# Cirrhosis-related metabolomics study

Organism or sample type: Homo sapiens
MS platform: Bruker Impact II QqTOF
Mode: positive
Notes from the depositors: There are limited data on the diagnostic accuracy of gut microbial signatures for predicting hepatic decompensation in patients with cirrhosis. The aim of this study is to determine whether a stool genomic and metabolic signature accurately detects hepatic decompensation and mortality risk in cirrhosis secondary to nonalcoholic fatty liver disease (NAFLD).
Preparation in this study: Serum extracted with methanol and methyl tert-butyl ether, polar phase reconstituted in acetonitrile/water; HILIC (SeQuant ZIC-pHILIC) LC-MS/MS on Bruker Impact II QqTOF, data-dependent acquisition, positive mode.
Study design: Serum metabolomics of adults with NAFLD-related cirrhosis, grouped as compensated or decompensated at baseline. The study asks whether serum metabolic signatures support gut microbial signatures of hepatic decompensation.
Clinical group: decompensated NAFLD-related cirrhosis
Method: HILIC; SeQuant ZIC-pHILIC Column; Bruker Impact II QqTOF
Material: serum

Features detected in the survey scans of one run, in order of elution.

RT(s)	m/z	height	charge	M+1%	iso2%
560	785.583	1.9e3	-	-	-
560	810.599	1.9e3	1	61	-
560	830.382	1.8e3	-	-	-
560	126.092	1.7e3	-	-	-
560	115.050	1.6e3	-	-	-
560	732.554	7.0e2	-	-	-
560	217.097	6.6e2	-	-	-
563	685.301	3.1e3	2	85	-
563	458.223	2.4e3	-	-	-
563	344.154	2.3e3	-	-	-
563	144.066	2.1e3	-	-	-
563	693.812	2.1e3	-	-	-
563	163.086	1.7e3	-	-	-
563	628.263	1.4e3	-	-	-
563	129.055	1.4e3	-	-	-
563	103.052	9.9e2	-	-	-
563	768.589	9.0e2	-	-	-
563	734.566	8.9e2	-	-	-
563	245.150	6.8e2	-	-	-
565	456.332	3.1e3	-	-	-
565	426.358	3.0e3	-	-	-
565	424.341	2.8e3	-	-	-
565	161.092	2.5e3	-	-	-
565	663.770	2.2e3	-	-	-
565	458.347	1.8e3	-	-	-
565	808.584	8.9e2	-	-	-
565	731.602	8.3e2	-	-	-
565	756.549	6.0e2	-	-	-
568	160.097	2.5e3	-	-	-
572	129.102	2.5e3	-	-	-
572	103.039	1.7e3	-	-	-
572	102.091	6.7e2	-	-	-
575	136.048	1.8e3	-	-	-
575	671.784	9.7e2	-	-	-
577	86.060	2.6e3	-	-	-
580	217.130	1.6e3	-	-	-
583	168.114	1.4e3	-	-	-
583	300.278	9.9e2	-	-	-
586	88.039	1.9e3	-	-	-
586	115.087	1.3e3	-	-	-
586	675.246	1.2e3	-	-	-
589	99.044	1.0e3	-	-	-
592	133.050	1.4e3	-	-	-
592	109.028	1.3e3	-	-	-
592	115.039	1.0e3	-	-	-
592	69.033	6.3e2	-	-	-
595	432.171	2.0e3	-	-	-
595	141.040	1.4e3	-	-	-
595	351.157	1.1e3	-	-	-
595	117.055	9.0e2	-	-	-
598	168.077	1.9e3	-	-	-
598	343.125	1.6e3	-	-	-
598	769.350	7.0e2	-	-	-
598	214.119	5.9e2	-	-	-
601	173.093	2.5e3	-	-	-
601	292.102	1.0e3	-	-	-
601	127.087	7.3e2	-	-	-
604	104.071	2.3e3	-	-	-
604	367.149	1.4e3	-	-	-
604	111.044	6.1e2	-	-	-
607	310.112	1.3e3	-	-	-
607	213.113	1.0e3	-	-	-
610	151.048	7.1e2	-	-	-
610	780.284	7.1e2	-	-	-
612	205.130	2.6e3	-	-	-
613	130.036	1.4e3	-	-	-
613	814.359	1.3e3	2	67	-
613	126.066	8.0e2	-	-	-
613	240.090	5.7e2	-	-	-
616	144.066	2.5e3	-	-	-
619	552.062	3.1e3	-	-	-
619	791.573	3.1e3	-	-	-
619	664.054	3.0e3	-	-	-
619	790.573	2.5e3	-	-	-
619	739.568	2.4e3	-	-	-
619	738.570	2.2e3	-	-	-
619	444.057	2.2e3	-	-	-
619	741.565	2.0e3	1	63	41
619	282.119	1.9e3	-	-	-
619	611.054	1.8e3	-	-	-
619	666.051	1.6e3	-	-	-
619	908.743	1.5e3	-	-	-
619	767.068	1.5e3	-	-	-
619	768.069	1.4e3	1	60	-
619	875.070	1.2e3	1	88	-
619	605.562	1.2e3	-	-	-
619	721.053	1.1e3	-	-	-
619	736.570	1.1e3	-	-	-
619	495.064	9.6e2	-	-	-
619	872.070	9.3e2	-	-	-
619	556.052	8.8e2	-	-	-
619	613.053	8.5e2	-	-	-
619	794.064	8.1e2	-	-	-
619	543.243	7.8e2	-	-	-
619	764.070	7.5e2	-	-	-
619	731.396	6.2e2	-	-	-
622	501.054	2.9e3	-	-	-
622	664.060	2.5e3	-	-	-
622	222.080	2.5e3	-	-	-
622	161.092	2.3e3	-	-	-
622	740.567	2.2e3	-	-	-
622	448.051	1.9e3	-	-	-
622	148.005	1.8e3	-	-	-
622	553.060	1.8e3	-	-	-
622	707.074	1.7e3	-	-	-
622	503.051	1.7e3	-	-	-
622	819.069	1.5e3	-	-	-
622	311.199	1.4e3	-	-	-
622	551.064	1.4e3	-	-	-
622	737.571	1.4e3	-	-	-
622	654.072	1.3e3	-	-	-
622	445.056	1.3e3	-	-	-
622	822.065	1.3e3	-	-	-
622	873.071	1.2e3	-	-	-
622	555.058	1.2e3	-	-	-
622	315.231	1.2e3	-	-	-
622	489.559	1.2e3	3	67	-
622	910.076	1.2e3	-	-	-
622	181.038	1.1e3	-	-	-
622	819.738	9.7e2	3	148	-
622	908.082	9.7e2	-	-	-
622	579.557	8.6e2	-	-	-
622	206.103	8.2e2	-	-	-
622	442.061	8.0e2	-	-	-
622	471.559	8.0e2	-	-	-
622	181.072	7.8e2	-	-	-
622	578.561	7.3e2	-	-	-
622	793.072	7.3e2	-	-	-
622	730.735	7.0e2	-	-	-
622	795.059	6.7e2	-	-	-
622	336.054	6.6e2	-	-	-
622	602.070	6.5e2	-	-	-
622	871.074	6.3e2	-	-	-
625	179.041	2.4e3	-	-	-
625	325.113	1.9e3	-	-	-
625	554.055	1.9e3	-	-	-
625	338.050	1.3e3	-	-	-
625	608.553	9.6e2	-	-	-
625	730.067	9.0e2	-	-	-
625	606.562	8.8e2	-	-	-
625	101.023	8.5e2	-	-	-
625	470.559	5.8e2	-	-	-
625	104.070	4.1e2	-	-	-
628	103.039	7.4e2	-	-	-
628	115.040	4.9e2	-	-	-
628	391.053	4.9e2	-	-	-
631	158.094	2.6e3	-	-	-
631	74.024	1.3e3	-	-	-
631	106.087	1.2e3	-	-	-
631	249.108	1.1e3	-	-	-
634	190.072	3.1e3	-	-	-
634	117.114	2.8e3	-	-	-
634	172.061	1.8e3	-	-	-
634	343.124	1.3e3	-	-	-
634	167.056	1.2e3	-	-	-
634	141.040	8.8e2	-	-	-
637	162.076	2.5e3	-	-	-
637	179.055	2.1e3	-	-	-
637	149.045	1.8e3	-	-	-
637	144.066	1.8e3	-	-	-
637	489.225	1.6e3	-	-	-
637	332.145	1.6e3	-	-	-
637	132.066	1.6e3	-	-	-
637	184.082	1.0e3	-	-	-
637	103.050	8.7e2	-	-	-
637	266.123	8.5e2	-	-	-
637	248.112	8.4e2	-	-	-
637	90.055	6.6e2	-	-	-
637	199.101	6.6e2	-	-	-
640	127.039	3.0e3	-	-	-
640	202.071	2.9e3	-	-	-
640	328.139	2.8e3	1	21	-
640	252.108	2.6e3	-	-	-
640	274.104	2.0e3	-	-	-
640	197.066	2.0e3	-	-	-
640	128.034	1.2e3	-	-	-
640	99.044	8.7e2	-	-	-
640	259.140	7.3e2	-	-	-
642	234.098	2.7e3	-	-	-
642	305.146	2.2e3	-	-	-
642	312.112	1.6e3	-	-	-
642	231.097	1.0e3	-	-	-
642	161.066	4.7e2	-	-	-
645	503.180	7.0e2	-	-	-
645	263.085	2.2e3	-	-	-
650	273.107	8.6e2	-	-	-
650	616.176	3.8e2	-	-	-
652	145.061	7.1e2	-	-	-
652	213.049	8.6e2	-	-	-
652	218.124	5.9e2	-	-	-
655	155.043	8.4e2	-	-	-
655	181.071	6.7e2	-	-	-
655	119.090	5.5e2	-	-	-
655	291.118	2.8e3	-	-	-
655	367.182	9.4e2	-	-	-
657	76.039	5.3e2	-	-	-
658	331.111	1.3e3	-	-	-
658	226.038	1.1e3	-	-	-
658	169.059	6.1e2	-	-	-
658	109.076	5.8e2	-	-	-
658	273.109	8.0e2	-	-	-
658	286.033	6.0e2	-	-	-
658	161.066	4.6e2	-	-	-
661	159.051	1.1e3	-	-	-
661	376.124	7.2e2	-	-	-
661	360.139	6.5e2	-	-	-
661	201.061	5.7e2	-	-	-
663	221.078	1.5e3	-	-	-
663	158.997	1.3e3	-	-	-
663	367.149	6.3e2	-	-	-
663	374.130	1.1e3	-	-	-
663	116.986	9.3e2	-	-	-
663	241.049	8.2e2	-	-	-
665	157.018	2.3e3	-	-	-
665	177.008	1.1e3	-	-	-
666	460.106	1.1e3	-	-	-
666	344.133	8.4e2	-	-	-
666	270.065	5.5e2	-	-	-
667	262.038	2.7e3	-	-	-
667	175.029	1.5e3	-	-	-
667	217.037	9.8e2	-	-	-
667	288.074	8.6e2	-	-	-
667	279.064	6.2e2	-	-	-
667	195.017	3.9e2	-	-	-
668	203.077	8.4e2	-	-	-
670	247.140	6.5e2	-	-	-
670	282.118	8.9e2	-	-	-
670	360.141	5.4e2	-	-	-
671	198.097	6.3e2	-	-	-
671	271.104	6.1e2	-	-	-
673	338.156	2.1e3	-	-	-
673	668.251	6.6e2	-	-	-
675	212.077	1.0e3	-	-	-
675	140.003	8.9e2	-	-	-
676	262.137	5.2e2	-	-	-
676	120.066	4.1e2	-	-	-
677	194.065	4.9e2	-	-	-
678	141.067	6.3e2	-	-	-
678	221.086	6.0e2	-	-	-
678	668.261	4.9e2	-	-	-
678	219.052	4.5e2	-	-	-
678	362.109	3.9e2	-	-	-
681	733.831	6.4e2	-	-	-
681	201.062	3.8e2	-	-	-
682	562.155	4.2e2	-	-	-
682	344.133	8.3e2	-	-	-
682	442.133	4.8e2	-	-	-
683	180.087	8.2e2	-	-	-
684	220.082	8.6e2	-	-	-
684	203.053	6.5e2	-	-	-
685	344.135	8.6e2	-	-	-
685	134.045	7.2e2	-	-	-
685	157.061	5.2e2	-	-	-
685	204.128	6.9e2	-	-	-
685	294.155	5.3e2	-	-	-
686	560.184	4.7e2	-	-	-
686	291.120	4.5e2	-	-	-
687	212.096	6.0e2	-	-	-
689	83.022	5.3e2	-	-	-
691	149.056	2.0e3	-	-	-
692	103.050	7.2e2	-	-	-
693	346.114	5.7e2	-	-	-
694	201.983	8.8e2	-	-	-
694	814.319	7.6e2	-	-	-
695	205.119	1.2e3	-	-	-
695	370.073	8.8e2	-	-	-
696	733.328	7.7e2	-	-	-
696	217.039	6.8e2	-	-	-
696	83.021	6.1e2	-	-	-
697	280.048	1.0e3	-	-	-
698	200.093	6.6e2	-	-	-
699	304.161	1.1e3	-	-	-
700	247.209	3.9e2	-	-	-
701	177.008	4.7e2	-	-	-
702	310.132	6.3e2	-	-	-
704	290.147	7.2e2	-	-	-
704	203.054	6.2e2	-	-	-
705	311.198	5.8e2	-	-	-
707	330.119	1.1e3	-	-	-
707	134.046	7.3e2	-	-	-
707	201.062	5.5e2	-	-	-
707	178.059	7.5e2	-	-	-
709	328.139	4.8e2	-	-	-
710	361.070	1.5e3	-	-	-
711	223.075	1.2e3	-	-	-
711	262.141	8.5e2	-	-	-
712	238.038	1.3e3	-	-	-
712	733.830	5.4e2	-	-	-
713	286.032	4.3e2	-	-	-
714	321.202	6.2e2	-	-	-
714	250.038	2.1e3	-	-	-
714	176.103	4.4e2	-	-	-
716	203.076	5.3e2	-	-	-
717	116.987	5.0e2	-	-	-
717	311.200	5.0e2	-	-	-
717	201.097	4.2e2	-	-	-
718	132.102	4.3e2	-	-	-
721	151.984	9.6e2	-	-	-
721	247.208	4.2e2	-	-	-
721	217.038	7.0e2	-	-	-
723	263.013	1.8e3	-	-	-
723	481.056	5.2e2	-	-	-
726	119.090	4.3e2	-	-	-
728	102.127	4.9e2	-	-	-
729	116.071	5.7e2	-	-	-
732	106.086	5.2e2	-	-	-
733	320.033	8.2e2	-	-	-
735	298.052	2.9e3	-	-	-
740	119.090	5.0e2	-	-	-
741	157.080	2.4e3	-	-	-
741	315.231	5.8e2	-	-	-
743	178.059	1.8e3	-	-	-
745	286.034	3.6e2	-	-	-
746	141.040	4.6e2	-	-	-
747	177.008	5.5e2	-	-	-
747	203.076	4.8e2	-	-	-
748	159.051	7.6e2	-	-	-
748	102.128	4.8e2	-	-	-
748	106.086	5.7e2	-	-	-
749	111.055	2.9e3	-	-	-
749	315.230	4.2e2	-	-	-
751	733.331	7.7e2	2	61	-
752	83.022	1.4e3	-	-	-
753	282.119	9.4e2	-	-	-
753	108.056	8.0e2	-	-	-
753	177.008	4.1e2	-	-	-
754	241.130	1.1e3	-	-	-
755	102.128	5.6e2	-	-	-
758	147.077	2.5e3	-	-	-
758	266.032	5.4e2	-	-	-
763	311.199	2.9e3	-	-	-
763	231.087	7.6e2	-	-	-
763	942.935	5.8e2	-	-	-
763	212.095	5.5e2	-	-	-
766	478.009	3.0e3	-	-	-
766	707.995	2.7e3	-	-	-
766	230.995	2.3e3	-	-	-
766	135.024	2.0e3	-	-	-
766	937.985	2.0e3	-	-	-
766	116.002	1.9e3	-	-	-
766	822.989	1.5e3	-	-	-
766	157.061	1.2e3	-	-	-
766	363.016	1.2e3	-	-	-
766	535.506	1.1e3	-	-	-
766	765.493	1.1e3	-	-	-
766	313.215	9.2e2	-	-	-
766	119.090	7.6e2	-	-	-
766	120.957	6.4e2	-	-	-
769	295.169	1.2e3	-	-	-
772	137.984	1.4e3	-	-	-
772	314.223	1.1e3	-	-	-
772	329.210	6.5e2	-	-	-
773	316.235	9.9e2	-	-	-
773	228.197	5.9e2	-	-	-
773	121.072	4.7e2	-	-	-
774	733.831	5.2e2	-	-	-
774	559.036	4.7e2	-	-	-
775	116.071	5.7e2	-	-	-
777	147.078	2.4e3	-	-	-
777	130.050	1.4e3	-	-	-
777	311.200	1.0e3	-	-	-
778	217.038	7.3e2	-	-	-
782	108.056	1.0e3	-	-	-
782	106.086	5.6e2	-	-	-
782	122.072	5.1e2	-	-	-
783	125.071	1.2e3	-	-	-
787	81.031	5.4e2	-	-	-
788	175.028	7.0e2	-	-	-
788	157.080	2.3e3	-	-	-
788	132.102	4.6e2	-	-	-
789	171.096	2.2e3	-	-	-
790	228.196	6.1e2	-	-	-
791	158.998	5.7e2	-	-	-
793	177.007	5.8e2	-	-	-
794	130.050	5.0e2	-	-	-
794	147.077	6.0e2	-	-	-
799	247.209	7.2e2	-	-	-
799	124.087	8.3e2	-	-	-
799	130.050	4.3e2	-	-	-
801	158.997	6.8e2	-	-	-
803	119.090	4.7e2	-	-	-
803	106.086	4.0e2	-	-	-
804	116.987	6.3e2	-	-	-
805	147.078	5.3e2	-	-	-
805	217.037	4.7e2	-	-	-
806	179.630	6.5e2	-	-	-
806	733.834	5.5e2	-	-	-
807	311.200	7.4e2	-	-	-
808	241.032	6.2e2	-	-	-
809	178.059	2.1e3	-	-	-
809	179.129	2.1e3	-	-	-
809	357.249	1.6e3	-	-	-
809	159.051	5.6e2	-	-	-
814	200.041	6.9e2	-	-	-
814	733.327	4.8e2	-	-	-
814	241.029	4.7e2	-	-	-
815	311.200	7.7e2	-	-	-
816	119.090	6.3e2	-	-	-
816	733.834	4.2e2	-	-	-
819	217.039	4.7e2	-	-	-
